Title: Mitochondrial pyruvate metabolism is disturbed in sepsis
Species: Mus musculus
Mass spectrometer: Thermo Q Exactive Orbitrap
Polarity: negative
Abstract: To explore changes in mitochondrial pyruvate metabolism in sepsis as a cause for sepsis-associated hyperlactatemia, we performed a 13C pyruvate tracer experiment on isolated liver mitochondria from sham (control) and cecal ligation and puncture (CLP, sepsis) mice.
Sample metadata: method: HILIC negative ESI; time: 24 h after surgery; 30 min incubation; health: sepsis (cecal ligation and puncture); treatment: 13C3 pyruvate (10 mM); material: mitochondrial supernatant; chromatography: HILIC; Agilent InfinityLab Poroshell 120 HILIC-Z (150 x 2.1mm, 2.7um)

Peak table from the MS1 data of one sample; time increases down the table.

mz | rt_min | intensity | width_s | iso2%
125.097 | 20.17 | 9.7e5 | 76 | -
147.030 | 20.20 | 1.2e6 | 8 | -
399.321 | 20.25 | 3.4e5 | 27 | -
353.160 | 20.25 | 3.4e5 | 55 | -
215.111 | 20.25 | 3.2e5 | 46 | -
256.227 | 20.26 | 9.3e5 | 31 | -
290.196 | 20.26 | 3.4e5 | 104 | -
147.030 | 20.30 | 1.3e6 | 4 | -
154.124 | 20.30 | 1.2e6 | 20 | -
147.030 | 20.33 | 1.1e6 | 2 | -
189.077 | 20.33 | 7.4e5 | 35 | -
224.165 | 20.33 | 3.7e5 | 35 | -
246.170 | 20.33 | 3.5e5 | 48 | -
200.129 | 20.39 | 4.7e6 | 31 | -
147.030 | 20.41 | 1.2e6 | 9 | -
201.132 | 20.42 | 5.3e5 | 29 | -
298.201 | 20.48 | 5.1e5 | 39 | -
227.176 | 20.54 | 3.9e5 | 67 | -
287.196 | 20.59 | 3.8e5 | 83 | -
182.118 | 20.64 | 6.8e6 | 39 | -
272.113 | 20.73 | 1.3e6 | 58 | -
183.122 | 20.73 | 7.6e5 | 36 | -
159.099 | 20.76 | 8.0e5 | 10 | -
241.105 | 20.80 | 1.8e6 | 21 | -
147.030 | 20.80 | 1.1e6 | 15 | -
295.201 | 20.81 | 9.5e5 | 28 | -
319.211 | 20.81 | 4.3e5 | 12 | -
369.175 | 20.84 | 3.3e5 | 19 | -
219.102 | 20.86 | 4.7e5 | 23 | -
124.113 | 20.87 | 3.0e5 | 20 | -
147.030 | 20.88 | 1.1e6 | 5 | -
159.106 | 20.92 | 8.7e5 | 10 | -
184.098 | 20.93 | 3.8e6 | 26 | -
168.066 | 20.93 | 1.4e6 | 57 | -
122.061 | 20.93 | 8.2e5 | 39 | -
137.085 | 20.93 | 7.8e5 | 24 | -
279.206 | 20.96 | 3.8e6 | 25 | -
339.227 | 20.96 | 2.3e6 | 25 | -
253.118 | 20.97 | 9.2e5 | 20 | -
168.103 | 20.97 | 9.1e5 | 49 | -
186.113 | 21.01 | 8.0e6 | 31 | -
259.137 | 21.02 | 5.0e5 | 29 | -
257.122 | 21.02 | 3.4e5 | 43 | -
216.087 | 21.02 | 3.0e5 | 34 | -
313.212 | 21.04 | 1.7e6 | 31 | -
258.134 | 21.05 | 3.9e6 | 32 | -
126.092 | 21.05 | 5.0e5 | 32 | -
256.118 | 21.07 | 2.3e6 | 131 | -
252.087 | 21.08 | 5.5e5 | 31 | -
253.191 | 21.10 | 9.1e5 | 27 | -
187.117 | 21.10 | 8.4e5 | 28 | -
185.027 | 21.14 | 5.7e6 | 30 | -
147.030 | 21.14 | 1.2e6 | 14 | -
144.103 | 21.14 | 9.2e5 | 97 | -
328.248 | 21.17 | 3.4e5 | 24 | -
302.196 | 21.18 | 7.7e5 | 38 | -
212.165 | 21.19 | 4.3e6 | 32 | -
186.031 | 21.19 | 4.7e5 | 30 | -
272.186 | 21.20 | 2.1e6 | 34 | -
252.123 | 21.20 | 1.8e6 | 30 | -
326.196 | 21.20 | 1.2e6 | 28 | -
187.061 | 21.20 | 9.6e5 | 56 | -
189.113 | 21.20 | 3.5e5 | 20 | -
353.160 | 21.20 | 3.2e5 | 20 | -
271.154 | 21.25 | 6.7e5 | 45 | -
198.077 | 21.25 | 4.0e5 | 331 | -
243.123 | 21.30 | 7.3e5 | 25 | -
228.131 | 21.30 | 3.4e5 | 19 | -
372.201 | 21.32 | 3.2e5 | 20 | -
312.180 | 21.33 | 9.4e5 | 26 | -
96.960 | 21.33 | 5.6e5 | 305 | -
226.072 | 21.33 | 3.4e5 | 51 | -
227.128 | 21.34 | 2.5e6 | 22 | -
239.089 | 21.34 | 1.1e6 | 17 | -
215.092 | 21.34 | 5.9e5 | 18 | -
287.241 | 21.34 | 3.7e5 | 28 | -
245.139 | 21.37 | 5.3e5 | 34 | -
286.237 | 21.38 | 2.1e6 | 31 | -
246.134 | 21.38 | 9.1e5 | 19 | -
114.100 | 21.38 | 6.8e5 | 17 | -
97.066 | 21.40 | 3.6e5 | 27 | -
143.071 | 21.42 | 3.3e6 | 23 | -
214.144 | 21.42 | 2.6e6 | 20 | -
367.160 | 21.42 | 4.0e5 | 16 | -
197.082 | 21.42 | 3.4e5 | 27 | -
211.153 | 21.44 | 1.7e6 | 18 | -
271.202 | 21.46 | 3.1e5 | 115 | -
244.118 | 21.47 | 1.3e6 | 27 | -
115.040 | 21.51 | 4.8e6 | 292 | -
214.108 | 21.51 | 2.7e6 | 32 | -
147.030 | 21.51 | 8.1e5 | 10 | -
269.113 | 21.51 | 8.1e5 | 21 | -
208.134 | 21.52 | 2.8e6 | 51 | -
130.087 | 21.52 | 6.6e5 | 36 | -
371.290 | 21.54 | 3.2e5 | 30 | -
313.248 | 21.54 | 3.1e5 | 24 | -
298.237 | 21.60 | 7.3e5 | 21 | -
174.077 | 21.60 | 6.9e5 | 20 | -
395.148 | 21.67 | 7.2e5 | 65 | -
265.130 | 21.68 | 4.2e5 | 17 | -
